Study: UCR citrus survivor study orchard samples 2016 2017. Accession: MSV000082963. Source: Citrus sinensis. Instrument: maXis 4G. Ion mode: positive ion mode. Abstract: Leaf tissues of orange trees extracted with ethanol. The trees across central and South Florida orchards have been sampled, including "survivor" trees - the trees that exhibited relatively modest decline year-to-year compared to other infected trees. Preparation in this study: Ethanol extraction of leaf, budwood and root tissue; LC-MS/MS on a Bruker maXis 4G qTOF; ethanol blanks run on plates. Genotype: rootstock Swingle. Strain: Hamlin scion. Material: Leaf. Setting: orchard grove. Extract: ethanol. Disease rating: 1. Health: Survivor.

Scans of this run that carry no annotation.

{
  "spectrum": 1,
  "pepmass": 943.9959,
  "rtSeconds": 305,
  "mass": [239.1327,242.9477,335.0699,397.1275,463.1638,479.1624,511.7343,574.7757,580.7913,592.7281,623.7410,643.7107,644.7977,690.5633,697.7272,717.8371,732.6367,746.8257,753.2095,753.6166,753.6616,776.5942,803.7353,842.1223,869.2573,876.8516,941.8597,943.9859],
  "intensity": [7,12,8,10,9,7,8,7,8,9,9,7,7,10,7,9,7,7,8,13,10,8,7,7,7,10,9,100]
}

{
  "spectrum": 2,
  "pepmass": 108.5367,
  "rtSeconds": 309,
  "mass": [86.0087,87.0045,88.9787,96.0099,105.0137],
  "intensity": [77,100,71,46,56]
}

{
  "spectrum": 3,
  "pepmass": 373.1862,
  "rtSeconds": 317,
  "mass": [83.0490,111.0499,129.0534,133.0352,149.0436,169.0139,169.0809,187.0947,197.0046,245.1370,277.8879,281.9003,287.1390,294.0991,302.0317,302.9290,314.0760,317.0699,327.0503,328.0498,329.8877,330.0368,342.0719,345.0618,346.0695,360.0112,360.0769,373.1863],
  "intensity": [8,5,12,5,6,18,7,29,20,6,5,7,5,5,6,5,9,8,45,6,6,15,10,100,5,6,17,86]
}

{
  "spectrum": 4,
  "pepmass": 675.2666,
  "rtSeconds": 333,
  "mass": [396.4543,411.1145,439.2091,448.1938,457.2045,459.1528,460.8373,472.1740,473.1788,486.1502,490.2754,513.2069,528.0555,545.2407,557.0050,573.2400,574.2337,575.2459,577.7744,601.2328,603.6700,633.2611,633.4166,634.2619,635.2464,657.2899,658.2641,675.2610],
  "intensity": [5,7,7,6,6,8,6,9,7,6,11,7,6,7,7,55,27,8,6,9,7,74,7,47,14,11,9,100]
}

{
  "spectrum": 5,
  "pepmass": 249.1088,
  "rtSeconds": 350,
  "mass": [161.9825,163.0760,180.0284,194.8665,201.0093,208.9425,210.9583,214.1251,214.9396,219.9933,221.0176,224.9286,226.9553,227.9649,228.9974,235.9522,238.0887,249.1063],
  "intensity": [6,11,10,10,9,14,11,14,15,11,12,8,25,8,8,12,9,100]
}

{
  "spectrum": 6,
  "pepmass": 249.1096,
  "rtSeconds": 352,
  "mass": [128.0585,184.9701,203.9677,220.9017,225.9899,226.9400,235.0550,249.1088],
  "intensity": [5,8,12,7,5,16,14,100]
}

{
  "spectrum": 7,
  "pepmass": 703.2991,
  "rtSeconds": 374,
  "mass": [441.7792,470.1384,484.8081,495.1279,495.1679,497.1838,499.1971,542.2327,556.1929,571.2028,574.2335,576.1915,609.7095,622.2205,629.2264,631.2391,632.2569,633.2469,635.7866,657.2458,658.2615,659.2623,674.2706,685.2845,686.2888,699.3524,700.3612,703.2985],
  "intensity": [2,2,2,2,4,6,2,2,4,2,2,2,2,3,3,5,6,2,2,5,5,5,4,3,3,2,9,100]
}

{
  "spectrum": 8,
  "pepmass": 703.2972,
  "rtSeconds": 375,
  "mass": [472.1836,483.1638,484.1547,497.1790,498.1965,499.1949,515.2017,516.1977,530.1568,537.3032,538.2978,556.1991,557.1955,558.1837,629.2211,630.2226,631.2385,633.2603,657.2560,658.2652,659.2637,660.2651,685.2803,686.2932,699.3517,700.3611,701.3605,703.2979],
  "intensity": [2,2,3,7,2,3,2,2,2,5,2,5,2,2,4,2,3,2,8,14,6,3,6,2,9,22,7,100]
}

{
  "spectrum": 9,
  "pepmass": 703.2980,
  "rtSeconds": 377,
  "mass": [482.1552,483.1704,484.1635,497.1839,498.1866,505.3163,511.2028,515.1882,516.1876,519.9317,538.3045,543.1793,556.1989,559.1943,566.8312,580.2745,599.2570,629.2191,630.2352,630.9343,633.2736,657.2451,658.2590,659.2673,687.2787,699.3540,700.3540,703.2999],
  "intensity": [2,2,3,7,9,2,3,5,2,2,2,2,3,2,2,2,2,3,3,3,2,6,8,13,6,4,9,100]
}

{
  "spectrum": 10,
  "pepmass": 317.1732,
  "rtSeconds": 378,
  "mass": [149.0601,150.0622,156.1656,175.0360,198.9557,220.9455,232.9276,246.9241,247.9884,259.0937,278.9309,282.1393,290.1009,291.9052,295.9100,295.9480,317.1747],
  "intensity": [100,29,15,12,11,10,10,17,10,21,14,16,9,11,14,21,59]
}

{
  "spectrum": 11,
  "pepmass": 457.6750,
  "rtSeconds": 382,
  "mass": [75.0124,100.0232,130.0350,132.0317,137.0906,146.0410,161.0179,171.0762,202.0441,205.0630,230.2447,232.0554,233.0629,255.8767,290.9585,302.1310,307.0788,308.0954,340.3476,356.8848,364.1361,391.1566,399.8735,401.9348,412.2952,417.6651,425.0577,437.4926],
  "intensity": [23,30,55,45,24,29,23,39,24,27,25,46,53,44,28,26,100,45,24,30,25,27,31,24,29,26,27,31]
}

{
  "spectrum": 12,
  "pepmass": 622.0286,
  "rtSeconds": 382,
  "mass": [179.0116,232.9186,246.9172,248.9231,249.9007,254.8822,262.9882,332.9359,350.8637,352.9461,390.3494,399.0940,415.9680,428.8503,429.2667,434.8644,441.9304,445.9215,481.7988,483.7412,497.8331,521.1245,540.0134,541.8193,556.5166,556.8387,592.3902,622.0292],
  "intensity": [6,6,5,5,10,5,5,5,6,5,6,5,6,12,6,6,6,6,5,5,6,7,8,6,5,5,5,100]
}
